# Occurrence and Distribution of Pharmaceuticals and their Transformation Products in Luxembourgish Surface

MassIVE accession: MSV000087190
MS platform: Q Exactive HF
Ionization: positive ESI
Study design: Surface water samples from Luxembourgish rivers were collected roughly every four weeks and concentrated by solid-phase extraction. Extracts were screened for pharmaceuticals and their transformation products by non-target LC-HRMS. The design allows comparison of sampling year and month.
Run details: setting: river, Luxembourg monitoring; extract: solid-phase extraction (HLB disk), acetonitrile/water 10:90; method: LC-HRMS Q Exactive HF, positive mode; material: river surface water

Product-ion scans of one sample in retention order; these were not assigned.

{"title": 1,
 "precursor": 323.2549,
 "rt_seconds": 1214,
 "ions": {"323.2558": 1.000,"309.1485": 0.217,"305.1894": 0.158,"291.1926": 0.172,"291.1570": 0.093,"291.1388": 0.138,"278.7046": 0.092,"263.1805": 0.121,"219.1733": 0.110,"211.1484": 0.091,"134.9446": 0.088,"97.1011": 0.090,"95.0856": 0.107,"70.9291": 0.082,"70.1002": 0.084,"69.0697": 0.102,"67.0879": 0.085,"63.0361": 0.084,"62.9817": 0.164}}

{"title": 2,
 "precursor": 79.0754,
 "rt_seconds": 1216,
 "ions": {"63.9979": 1.000,"62.0187": 0.082,"61.0108": 0.338}}

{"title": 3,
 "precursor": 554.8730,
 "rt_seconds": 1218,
 "ions": {"554.8737": 1.000,"495.3459": 0.006,"314.1843": 0.007,"313.1816": 0.008,"133.0862": 0.007,"89.0599": 0.017}}

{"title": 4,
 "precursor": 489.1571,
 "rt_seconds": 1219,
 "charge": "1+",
 "ions": {"489.1583": 1.000,"422.4408": 0.039,"421.2320": 0.053,"353.2057": 0.060,"318.6863": 0.034,"158.9640": 0.046,"140.1045": 0.034,"92.0634": 0.033,"90.9768": 0.072,"89.0599": 0.035,"89.0163": 0.040,"80.9480": 0.070,"62.9820": 0.045}}

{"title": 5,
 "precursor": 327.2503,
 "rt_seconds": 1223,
 "ions": {"327.2505": 1.000,"295.1650": 0.006,"276.8455": 0.005,"233.0363": 0.008,"207.9589": 0.007,"127.1118": 0.008,"109.1013": 0.009,"95.0857": 0.007,"89.0596": 0.005,"62.9818": 0.005,"57.0702": 0.020}}

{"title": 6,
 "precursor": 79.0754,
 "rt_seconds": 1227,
 "ions": {"63.9979": 1.000,"62.0187": 0.083,"61.0108": 0.340}}

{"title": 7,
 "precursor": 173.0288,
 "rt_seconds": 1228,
 "ions": {"173.0292": 0.286,"159.0134": 1.000,"156.9978": 0.059,"144.9977": 0.108,"130.9820": 0.087,"116.9663": 0.043}}

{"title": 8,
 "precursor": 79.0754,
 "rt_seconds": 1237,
 "ions": {"63.9979": 1.000,"62.0187": 0.087,"61.0109": 0.333}}

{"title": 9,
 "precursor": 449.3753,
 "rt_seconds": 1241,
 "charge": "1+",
 "ions": {"449.3777": 1.000,"417.2972": 0.122,"381.1479": 0.271,"381.0739": 0.114,"245.8900": 0.109,"109.1017": 0.108,"90.9769": 0.210,"77.1018": 0.099,"76.9096": 0.113}}

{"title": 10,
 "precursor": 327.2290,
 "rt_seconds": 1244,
 "ions": {"327.2299": 1.000,"295.1651": 0.028,"215.8090": 0.023,"208.1432": 0.030,"208.1333": 0.051,"200.1074": 0.021,"109.1015": 0.032,"105.9525": 0.021,"97.1014": 0.026,"95.0856": 0.030,"89.0599": 0.064,"81.0700": 0.034,"57.0702": 0.062,"54.0736": 0.024,"50.9677": 0.021}}

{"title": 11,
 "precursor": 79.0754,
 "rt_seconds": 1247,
 "ions": {"63.9979": 1.000,"62.0187": 0.087,"61.0108": 0.336}}

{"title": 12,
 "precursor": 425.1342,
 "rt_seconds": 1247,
 "ions": {"365.1936": 0.452,"357.1472": 1.000,"322.3105": 0.056,"309.1312": 0.046,"281.1360": 0.154,"89.0598": 0.069}}

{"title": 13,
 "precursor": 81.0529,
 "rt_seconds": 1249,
 "ions": {"81.0530": 1.000,"79.0543": 0.016,"65.9937": 0.163,"64.0145": 0.014,"63.0067": 0.060}}

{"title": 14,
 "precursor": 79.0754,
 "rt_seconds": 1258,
 "ions": {"63.9979": 1.000,"62.0187": 0.083,"61.0108": 0.346}}

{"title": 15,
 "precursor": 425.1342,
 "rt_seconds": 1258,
 "ions": {"365.1936": 0.410,"357.1472": 1.000,"322.3104": 0.115,"309.1303": 0.042,"281.1361": 0.112}}

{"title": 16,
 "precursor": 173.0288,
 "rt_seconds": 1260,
 "ions": {"173.0292": 0.295,"159.0134": 1.000,"156.9978": 0.056,"144.9976": 0.105,"130.9820": 0.093,"116.9664": 0.049}}

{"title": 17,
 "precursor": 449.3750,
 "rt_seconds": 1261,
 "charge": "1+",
 "ions": {"449.3774": 0.934,"381.1472": 1.000,"189.1132": 0.421,"176.9364": 0.444,"165.1171": 0.418,"90.9769": 0.980,"62.9214": 0.390}}

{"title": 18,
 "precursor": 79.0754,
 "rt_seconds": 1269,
 "ions": {"63.9979": 1.000,"62.0187": 0.084,"61.0109": 0.349}}

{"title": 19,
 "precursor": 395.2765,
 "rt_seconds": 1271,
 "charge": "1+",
 "ions": {"395.2782": 1.000,"327.1001": 0.227,"313.3295": 0.167,"172.0868": 0.063,"160.9442": 0.061,"133.0860": 0.058,"109.1012": 0.061,"101.0598": 0.059,"90.9769": 0.094,"89.0598": 0.117,"65.0339": 0.057,"62.9819": 0.088}}

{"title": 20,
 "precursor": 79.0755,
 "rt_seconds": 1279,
 "ions": {"63.9979": 1.000,"62.0187": 0.082,"61.0109": 0.341}}

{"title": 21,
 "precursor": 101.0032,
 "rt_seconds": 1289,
 "ions": {"59.0494": 1.000}}

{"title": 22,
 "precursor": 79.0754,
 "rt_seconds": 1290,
 "ions": {"63.9979": 1.000,"62.0187": 0.082,"61.0109": 0.333}}

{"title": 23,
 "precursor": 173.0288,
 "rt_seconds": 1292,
 "ions": {"173.0291": 0.280,"159.0133": 1.000,"156.9978": 0.067,"144.9977": 0.092,"130.9820": 0.091,"116.9662": 0.057}}

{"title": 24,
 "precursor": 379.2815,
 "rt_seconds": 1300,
 "ions": {"379.2819": 1.000,"320.2641": 0.313,"202.1452": 0.051,"183.8656": 0.053,"179.9174": 0.047,"142.0559": 0.055,"106.9508": 0.171,"83.0559": 0.057,"81.9724": 0.123,"62.9820": 0.070,"58.0104": 0.065}}

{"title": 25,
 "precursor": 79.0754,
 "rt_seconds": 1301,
 "ions": {"63.9979": 1.000,"62.0187": 0.085,"61.0109": 0.331}}

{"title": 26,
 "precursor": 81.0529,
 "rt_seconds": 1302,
 "ions": {"81.0530": 1.000,"79.0543": 0.018,"65.9937": 0.148,"64.0145": 0.012,"63.0067": 0.053,"54.0422": 0.007}}

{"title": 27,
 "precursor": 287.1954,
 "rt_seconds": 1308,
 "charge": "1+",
 "ions": {"287.1970": 1.000,"269.2639": 0.083,"170.1290": 0.104,"64.9788": 0.080,"52.9681": 0.082}}

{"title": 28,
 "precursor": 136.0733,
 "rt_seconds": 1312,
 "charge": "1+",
 "ions": {"136.0760": 1.000,"91.0544": 0.195,"87.1211": 0.156}}

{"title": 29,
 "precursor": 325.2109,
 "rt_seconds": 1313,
 "ions": {"325.2126": 1.000,"308.9755": 0.026,"142.9386": 0.471,"115.1515": 0.023,"86.0966": 0.040,"65.0578": 0.023}}

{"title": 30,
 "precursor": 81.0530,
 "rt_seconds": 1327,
 "ions": {"81.0529": 1.000,"79.0543": 0.014,"65.9937": 0.133,"64.0145": 0.009,"63.0066": 0.050,"54.0422": 0.008}}

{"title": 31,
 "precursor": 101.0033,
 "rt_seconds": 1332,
 "ions": {"59.0494": 1.000}}

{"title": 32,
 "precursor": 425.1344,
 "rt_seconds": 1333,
 "ions": {"365.1939": 0.207,"357.1474": 1.000,"281.1363": 0.076}}

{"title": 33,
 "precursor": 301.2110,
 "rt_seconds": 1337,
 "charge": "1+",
 "ions": {"301.2127": 1.000,"207.2569": 0.032,"207.2452": 0.045,"190.2273": 0.018,"189.0167": 0.034,"187.1790": 0.016,"107.0646": 0.017,"97.9044": 0.020,"95.0855": 0.020}}

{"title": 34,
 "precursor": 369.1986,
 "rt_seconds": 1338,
 "ions": {"301.2115": 1.000,"90.9768": 0.193}}

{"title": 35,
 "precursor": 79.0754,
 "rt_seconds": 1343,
 "ions": {"63.9979": 1.000,"62.0187": 0.085,"61.0109": 0.337}}

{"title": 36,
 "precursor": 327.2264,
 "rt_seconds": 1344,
 "ions": {"327.2273": 1.000,"323.3138": 0.015,"323.0299": 0.021,"247.1478": 0.022,"232.0252": 0.017,"208.8807": 0.037,"109.1013": 0.026,"89.0597": 0.031,"67.9574": 0.013,"67.0543": 0.046,"62.9819": 0.016,"57.0701": 0.035}}

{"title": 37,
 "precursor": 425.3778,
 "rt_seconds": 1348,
 "ions": {"365.1939": 0.242,"357.1474": 1.000,"281.1361": 0.077}}

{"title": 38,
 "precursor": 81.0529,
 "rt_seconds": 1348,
 "ions": {"81.0530": 1.000,"79.0543": 0.014,"65.9937": 0.105,"64.0145": 0.009,"63.0067": 0.035,"54.0422": 0.007}}

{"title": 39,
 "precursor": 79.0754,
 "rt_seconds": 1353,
 "ions": {"63.9979": 1.000,"62.0187": 0.085,"61.0109": 0.333}}

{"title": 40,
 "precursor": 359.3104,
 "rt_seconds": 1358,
 "ions": {"359.3115": 1.000,"327.1004": 0.345,"293.9794": 0.098,"247.1595": 0.093,"140.1702": 0.106}}
